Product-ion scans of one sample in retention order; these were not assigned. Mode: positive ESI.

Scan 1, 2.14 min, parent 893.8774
| m/z | rel. int. |
|---|---|
| 462.266 | 100 |
| 480.276 | 43 |
| 463.267 | 34 |
| 498.285 | 24 |
| 337.253 | 22 |
| 481.278 | 11 |
| 464.267 | 10 |
| 319.243 | 8 |
| 499.292 | 6 |
| 516.298 | 6 |
| 338.254 | 5 |
| 500.284 | 5 |
| 465.268 | 4 |

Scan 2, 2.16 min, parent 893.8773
| m/z | rel. int. |
|---|---|
| 462.268 | 100 |
| 463.269 | 54 |
| 480.274 | 52 |
| 337.253 | 30 |
| 498.288 | 28 |
| 464.267 | 20 |
| 481.282 | 18 |
| 499.288 | 15 |
| 338.257 | 11 |
| 744.368 | 11 |
| 520.251 | 10 |
| 126.021 | 10 |
| 516.295 | 10 |
| 197.129 | 9 |
| 297.150 | 8 |
| 201.121 | 7 |
| 245.134 | 7 |
| 227.143 | 7 |

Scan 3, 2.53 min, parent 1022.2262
| m/z | rel. int. |
|---|---|
| 373.274 | 100 |
| 355.263 | 68 |
| 391.284 | 58 |
| 374.277 | 30 |
| 356.267 | 21 |
| 392.287 | 20 |
| 337.253 | 9 |
| 375.281 | 5 |
| 817.580 | 5 |
| 159.117 | 5 |

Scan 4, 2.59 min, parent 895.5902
| m/z | rel. int. |
|---|---|
| 355.264 | 100 |
| 373.271 | 77 |
| 473.323 | 63 |
| 353.248 | 56 |
| 371.257 | 45 |
| 425.302 | 44 |
| 469.291 | 42 |
| 191.143 | 38 |
| 487.304 | 35 |
| 389.269 | 33 |
| 175.149 | 31 |
| 407.283 | 31 |
| 199.143 | 28 |
| 245.152 | 27 |
| 489.321 | 27 |
| 408.283 | 26 |
| 372.265 | 25 |
| 193.124 | 24 |

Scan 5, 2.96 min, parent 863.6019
| m/z | rel. int. |
|---|---|
| 373.274 | 100 |
| 355.263 | 93 |
| 309.257 | 53 |
| 391.284 | 41 |
| 374.276 | 26 |
| 337.252 | 22 |
| 356.266 | 22 |
| 392.284 | 10 |
| 310.261 | 10 |
| 145.103 | 6 |
| 357.275 | 6 |
| 338.257 | 5 |
| 375.280 | 5 |

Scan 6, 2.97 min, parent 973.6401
| m/z | rel. int. |
|---|---|
| 192.066 | 100 |
| 455.314 | 28 |
| 483.309 | 27 |
| 437.304 | 25 |
| 501.321 | 17 |
| 465.302 | 13 |
| 174.056 | 13 |
| 409.313 | 12 |
| 439.318 | 10 |
| 456.309 | 10 |
| 187.148 | 9 |
| 146.061 | 9 |
| 193.070 | 9 |
| 231.129 | 9 |
| 484.320 | 8 |
| 355.266 | 8 |
| 585.329 | 8 |
| 207.178 | 8 |

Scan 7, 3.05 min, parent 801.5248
| m/z | rel. int. |
|---|---|
| 411.251 | 100 |
| 412.253 | 26 |
| 413.264 | 17 |
| 414.269 | 5 |
| 429.260 | 4 |

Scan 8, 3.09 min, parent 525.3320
| m/z | rel. int. |
|---|---|
| 400.248 | 100 |
| 401.252 | 30 |
| 217.159 | 26 |
| 166.087 | 19 |
| 235.169 | 17 |
| 168.103 | 6 |
| 382.237 | 5 |
| 328.190 | 5 |
| 344.184 | 5 |
| 402.254 | 5 |
| 236.173 | 4 |
| 293.189 | 4 |

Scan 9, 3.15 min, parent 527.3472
| m/z | rel. int. |
|---|---|
| 217.159 | 100 |
| 235.171 | 52 |
| 168.103 | 48 |
| 400.248 | 36 |
| 293.182 | 18 |
| 401.254 | 16 |
| 236.171 | 15 |
| 147.117 | 11 |
| 507.308 | 11 |
| 218.163 | 10 |
| 230.155 | 9 |
| 509.310 | 8 |
| 166.087 | 8 |
| 179.105 | 8 |
| 135.119 | 7 |
| 525.265 | 7 |
| 186.130 | 6 |
| 525.332 | 6 |

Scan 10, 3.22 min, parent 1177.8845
| m/z | rel. int. |
|---|---|
| 357.280 | 100 |
| 358.283 | 21 |
| 375.289 | 13 |
| 785.591 | 8 |
| 339.268 | 5 |
| 786.594 | 4 |

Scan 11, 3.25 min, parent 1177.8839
| m/z | rel. int. |
|---|---|
| 357.279 | 100 |
| 358.282 | 25 |
| 375.288 | 15 |
| 785.588 | 11 |
| 339.271 | 8 |
| 786.593 | 6 |
| 373.272 | 5 |
| 376.292 | 4 |

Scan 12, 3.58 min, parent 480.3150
| m/z | rel. int. |
|---|---|
| 480.318 | 100 |
| 149.100 | 20 |
| 308.293 | 14 |
| 339.289 | 12 |
| 147.115 | 11 |
| 105.071 | 10 |
| 189.164 | 9 |
| 185.132 | 8 |
| 148.119 | 8 |
| 159.117 | 8 |
| 135.117 | 8 |
| 254.199 | 8 |
| 340.298 | 8 |
| 173.126 | 8 |
| 231.130 | 8 |
| 301.177 | 7 |
| 411.319 | 7 |
| 123.115 | 7 |

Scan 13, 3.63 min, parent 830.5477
| m/z | rel. int. |
|---|---|
| 518.321 | 100 |
| 459.247 | 81 |
| 104.107 | 37 |
| 519.322 | 32 |
| 460.249 | 20 |
| 146.982 | 6 |
| 520.326 | 5 |
| 461.253 | 5 |

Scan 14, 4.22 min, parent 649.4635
| m/z | rel. int. |
|---|---|
| 649.464 | 100 |
| 335.220 | 11 |
| 336.228 | 7 |
| 205.125 | 5 |
| 244.136 | 5 |
| 643.861 | 5 |
| 221.112 | 4 |
| 144.047 | 4 |
| 265.023 | 4 |
| 323.027 | 4 |
| 392.159 | 4 |
| 489.186 | 4 |
| 521.357 | 4 |
| 141.129 | 4 |
| 146.978 | 4 |
| 189.128 | 4 |
| 313.045 | 4 |
| 612.440 | 4 |

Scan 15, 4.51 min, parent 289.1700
| m/z | rel. int. |
|---|---|
| 198.116 | 100 |
| 197.107 | 41 |
| 199.119 | 31 |
| 289.169 | 23 |
| 183.102 | 20 |
| 106.063 | 16 |
| 180.082 | 13 |
| 182.097 | 11 |
| 181.090 | 10 |
| 94.060 | 7 |
| 93.060 | 7 |
| 198.069 | 6 |
| 152.067 | 6 |
| 176.981 | 5 |
| 103.056 | 5 |
| 166.065 | 5 |
| 170.096 | 5 |
| 105.059 | 5 |

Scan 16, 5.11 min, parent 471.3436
| m/z | rel. int. |
|---|---|
| 471.342 | 100 |
| 321.275 | 15 |
| 151.075 | 9 |
| 328.223 | 8 |
| 368.338 | 6 |
| 244.142 | 6 |
| 271.096 | 6 |
| 105.072 | 6 |
| 161.119 | 6 |
| 458.287 | 6 |
| 159.122 | 6 |
| 312.161 | 6 |
| 312.300 | 6 |
| 344.188 | 6 |
| 469.392 | 6 |
| 97.104 | 5 |
| 173.140 | 5 |
| 192.152 | 5 |

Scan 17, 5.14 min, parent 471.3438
| m/z | rel. int. |
|---|---|
| 471.343 | 100 |
| 321.278 | 7 |
| 368.348 | 5 |
| 328.228 | 5 |
| 311.292 | 4 |
| 244.129 | 4 |
| 369.345 | 4 |
| 173.057 | 4 |
| 456.267 | 4 |
| 144.081 | 4 |
| 143.095 | 3 |
| 344.183 | 3 |
| 140.079 | 3 |
| 323.281 | 3 |
| 394.940 | 3 |
| 140.048 | 3 |
| 468.442 | 3 |
| 161.132 | 3 |

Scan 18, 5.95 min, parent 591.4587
| m/z | rel. int. |
|---|---|
| 591.457 | 100 |
| 293.210 | 33 |
| 321.232 | 29 |
| 533.256 | 13 |
| 184.074 | 8 |
| 166.047 | 7 |
| 134.110 | 7 |
| 219.164 | 6 |
| 322.222 | 6 |
| 317.103 | 6 |
| 203.131 | 6 |
| 413.229 | 6 |
| 323.242 | 5 |
| 180.101 | 5 |
| 277.221 | 5 |
| 294.207 | 5 |
| 573.256 | 4 |

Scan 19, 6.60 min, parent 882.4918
| m/z | rel. int. |
|---|---|
| 305.980 | 100 |
| 306.984 | 28 |
| 882.490 | 26 |
| 307.982 | 12 |
| 605.535 | 11 |
| 81.074 | 10 |
| 599.464 | 10 |
| 283.998 | 10 |
| 577.516 | 10 |
| 89.043 | 9 |
| 109.098 | 9 |
| 179.141 | 9 |
| 880.478 | 9 |
| 384.261 | 9 |
| 509.788 | 9 |
| 864.486 | 9 |
| 177.090 | 9 |
| 283.029 | 9 |

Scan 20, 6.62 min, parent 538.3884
| m/z | rel. int. |
|---|---|
| 258.186 | 100 |
| 400.284 | 84 |
| 372.254 | 27 |
| 259.187 | 24 |
| 401.286 | 21 |
| 228.134 | 14 |
| 371.249 | 12 |
| 215.134 | 12 |
| 356.215 | 12 |
| 230.155 | 12 |
| 286.216 | 12 |
| 382.274 | 11 |
| 282.282 | 10 |
| 242.150 | 10 |
| 340.222 | 7 |
| 373.249 | 7 |
| 384.252 | 7 |
| 401.217 | 7 |

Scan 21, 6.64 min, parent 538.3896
| m/z | rel. int. |
|---|---|
| 258.186 | 100 |
| 282.280 | 17 |
| 259.190 | 15 |
| 243.165 | 11 |
| 228.138 | 10 |
| 400.284 | 10 |
| 176.109 | 9 |
| 201.116 | 8 |
| 174.090 | 7 |
| 230.156 | 6 |
| 146.103 | 6 |
| 239.239 | 6 |
| 296.280 | 6 |
| 373.256 | 6 |
| 202.118 | 6 |
| 244.174 | 6 |
| 258.123 | 6 |
| 187.104 | 6 |

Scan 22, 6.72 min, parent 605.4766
| m/z | rel. int. |
|---|---|
| 605.474 | 100 |
| 307.223 | 43 |
| 321.240 | 20 |
| 322.242 | 14 |
| 308.227 | 13 |
| 299.317 | 8 |
| 184.073 | 7 |
| 243.222 | 7 |
| 280.298 | 6 |
| 104.108 | 6 |
| 148.088 | 6 |
| 234.144 | 6 |
| 268.304 | 6 |
| 264.260 | 6 |
| 603.282 | 6 |
| 603.375 | 5 |

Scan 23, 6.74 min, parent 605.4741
| m/z | rel. int. |
|---|---|
| 605.473 | 100 |
| 307.226 | 35 |
| 321.239 | 14 |
| 308.228 | 4 |
| 82.069 | 2 |
| 115.072 | 2 |
| 145.098 | 2 |
| 497.333 | 2 |
| 475.316 | 2 |
| 151.108 | 2 |
| 151.150 | 2 |
| 185.134 | 2 |
| 381.188 | 2 |
| 345.255 | 2 |
| 603.473 | 2 |
| 283.270 | 2 |
| 320.859 | 2 |
| 331.123 | 2 |

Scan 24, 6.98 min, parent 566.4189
| m/z | rel. int. |
|---|---|
| 286.217 | 100 |
| 400.284 | 78 |
| 401.287 | 32 |
| 287.218 | 19 |
| 244.176 | 17 |
| 282.279 | 15 |
| 258.186 | 15 |
| 264.267 | 15 |
| 228.136 | 14 |
| 243.163 | 13 |
| 229.140 | 13 |
| 230.161 | 12 |
| 217.151 | 12 |
| 300.284 | 12 |
| 281.299 | 11 |
| 310.305 | 11 |
| 428.317 | 11 |
| 242.155 | 11 |

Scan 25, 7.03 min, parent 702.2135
| m/z | rel. int. |
|---|---|
| 184.075 | 100 |
| 355.069 | 99 |
| 223.065 | 68 |
| 299.062 | 67 |
| 359.028 | 67 |
| 285.011 | 46 |
| 357.069 | 46 |
| 371.099 | 43 |
| 429.086 | 42 |
| 356.071 | 39 |
| 225.044 | 33 |
| 224.069 | 31 |
| 281.051 | 31 |
| 361.032 | 30 |
| 300.064 | 30 |
| 373.080 | 20 |
| 167.056 | 19 |
| 304.023 | 19 |

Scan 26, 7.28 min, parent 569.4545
| m/z | rel. int. |
|---|---|
| 219.174 | 100 |
| 220.178 | 30 |
| 203.140 | 12 |
| 264.268 | 9 |
| 161.137 | 4 |
| 310.311 | 4 |

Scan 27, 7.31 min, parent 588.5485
| m/z | rel. int. |
|---|---|
| 588.551 | 100 |
| 280.268 | 16 |
| 518.315 | 16 |
| 586.542 | 16 |
| 178.124 | 16 |
| 121.068 | 15 |
| 193.006 | 15 |
| 217.197 | 15 |
| 230.151 | 14 |
| 586.349 | 14 |
| 558.011 | 12 |

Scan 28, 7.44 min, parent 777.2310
| m/z | rel. int. |
|---|---|
| 355.070 | 100 |
| 299.060 | 77 |
| 285.010 | 36 |
| 356.070 | 36 |
| 359.030 | 35 |
| 373.084 | 28 |
| 371.100 | 27 |
| 223.062 | 25 |
| 357.066 | 24 |
| 267.000 | 22 |
| 281.054 | 22 |
| 146.983 | 22 |
| 429.087 | 22 |
| 360.032 | 21 |
| 300.065 | 16 |
| 225.046 | 15 |
| 301.059 | 15 |
| 341.019 | 14 |

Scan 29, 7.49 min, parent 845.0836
| m/z | rel. int. |
|---|---|
| 845.078 | 100 |
| 563.384 | 32 |
| 389.253 | 32 |
| 679.451 | 28 |
| 447.292 | 28 |
| 505.338 | 24 |
| 737.509 | 23 |
| 175.132 | 21 |
| 843.566 | 20 |
| 99.081 | 19 |
| 621.408 | 17 |
| 795.556 | 16 |
| 117.089 | 15 |
| 445.281 | 14 |
| 313.193 | 14 |
| 505.279 | 13 |
| 842.386 | 13 |
| 160.145 | 13 |

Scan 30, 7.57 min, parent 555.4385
| m/z | rel. int. |
|---|---|
| 219.175 | 100 |
| 553.639 | 11 |
| 223.061 | 9 |
| 202.162 | 8 |
| 104.890 | 7 |
| 204.857 | 7 |
| 280.261 | 7 |
| 552.683 | 7 |
| 142.938 | 7 |
| 365.197 | 7 |
| 123.079 | 6 |
| 204.148 | 6 |
| 216.915 | 6 |
| 220.236 | 6 |
| 282.287 | 6 |
| 553.395 | 5 |
| 299.059 | 5 |
| 220.176 | 5 |

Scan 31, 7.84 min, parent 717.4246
| m/z | rel. int. |
|---|---|
| 497.278 | 100 |
| 193.160 | 21 |
| 498.292 | 15 |
| 498.278 | 14 |
| 442.218 | 13 |
| 99.083 | 11 |
| 499.276 | 10 |
| 87.046 | 9 |
| 244.167 | 9 |
| 441.227 | 9 |
| 150.140 | 8 |
| 109.098 | 8 |
| 151.115 | 8 |
| 365.251 | 8 |
| 259.056 | 7 |
| 421.248 | 7 |
| 167.101 | 7 |
| 419.222 | 7 |

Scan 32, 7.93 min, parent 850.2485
| m/z | rel. int. |
|---|---|
| 355.071 | 100 |
| 299.062 | 49 |
| 371.100 | 43 |
| 373.078 | 42 |
| 359.026 | 41 |
| 356.072 | 36 |
| 223.065 | 24 |
| 429.085 | 23 |
| 300.063 | 22 |
| 341.023 | 20 |
| 357.070 | 20 |
| 360.029 | 17 |
| 285.007 | 16 |
| 303.017 | 15 |
| 723.499 | 15 |
| 226.045 | 14 |
| 225.047 | 14 |
| 167.057 | 12 |

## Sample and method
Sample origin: Mus musculus
Instrument: impact
This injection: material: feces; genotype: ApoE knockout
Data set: ApoE-Knockout Mice Hypoxia Antibiotics
Tags: Fecal, Mouse, Hypoxia
MassIVE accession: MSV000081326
